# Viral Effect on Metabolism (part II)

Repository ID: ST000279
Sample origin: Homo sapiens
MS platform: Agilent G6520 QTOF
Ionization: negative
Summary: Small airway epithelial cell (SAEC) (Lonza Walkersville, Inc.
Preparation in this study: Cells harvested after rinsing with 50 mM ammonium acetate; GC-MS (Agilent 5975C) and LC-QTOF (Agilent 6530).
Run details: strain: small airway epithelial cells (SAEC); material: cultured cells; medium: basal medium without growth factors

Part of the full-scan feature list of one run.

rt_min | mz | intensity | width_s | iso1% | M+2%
3.84 | 296.135 | 1.1e5 | 27 | - | -
3.84 | 179.056 | 7.2e4 | 34 | 8 | -
3.84 | 367.105 | 2.9e4 | 19 | 16 | 7
3.84 | 215.033 | 2.3e4 | 71 | 10 | -
3.84 | 89.025 | 2.0e4 | 35 | - | -
3.84 | 358.241 | 1.5e4 | 15 | 24 | 8
3.84 | 399.110 | 9.7e3 | 24 | 24 | -
3.84 | 366.108 | 7.8e3 | 19 | - | -
3.86 | 310.148 | 1.2e4 | 44 | - | -
3.88 | 510.291 | 7.8e3 | 17 | 34 | -
3.88 | 143.035 | 4.5e3 | 31 | - | -
3.89 | 59.014 | 1.1e4 | 116 | - | -
3.89 | 241.217 | 1.1e4 | 18 | 19 | -
3.91 | 529.157 | 1.2e4 | 26 | 24 | -
3.93 | 509.287 | 2.5e4 | 17 | - | -
3.93 | 343.152 | 7.9e3 | 21 | - | -
3.99 | 472.201 | 1.6e4 | 52 | 23 | 8
3.99 | 507.271 | 4.8e3 | 18 | 27 | -
4.01 | 227.201 | 2.0e4 | 17 | 18 | -
4.06 | 481.254 | 5.3e3 | 22 | - | -
4.06 | 269.215 | 5.1e3 | 19 | - | -
4.09 | 207.069 | 6.6e4 | 114 | - | -
4.16 | 208.071 | 9.7e3 | 114 | - | -
4.16 | 156.064 | 7.8e3 | 47 | - | -
4.18 | 342.150 | 4.3e4 | 36 | - | -
4.18 | 177.042 | 5.6e3 | 104 | - | -
4.18 | 209.069 | 4.3e3 | 44 | - | -
4.19 | 175.043 | 1.1e5 | 106 | - | -
4.19 | 299.258 | 5.4e3 | 19 | 31 | -
4.21 | 247.044 | 5.0e3 | 38 | - | -
4.23 | 336.250 | 8.8e3 | 38 | - | -
4.23 | 481.171 | 5.6e3 | 44 | - | -
4.23 | 256.136 | 4.7e3 | 44 | - | -
4.24 | 193.054 | 9.5e3 | 106 | 14 | -
4.26 | 118.076 | 1.3e4 | 45 | - | -
4.28 | 380.085 | 9.9e3 | 35 | - | -
4.29 | 328.143 | 3.6e4 | 40 | 19 | 7
4.29 | 114.056 | 2.5e4 | 18 | - | -
4.29 | 176.045 | 1.4e4 | 105 | - | -
4.29 | 271.105 | 1.3e4 | 44 | 15 | -
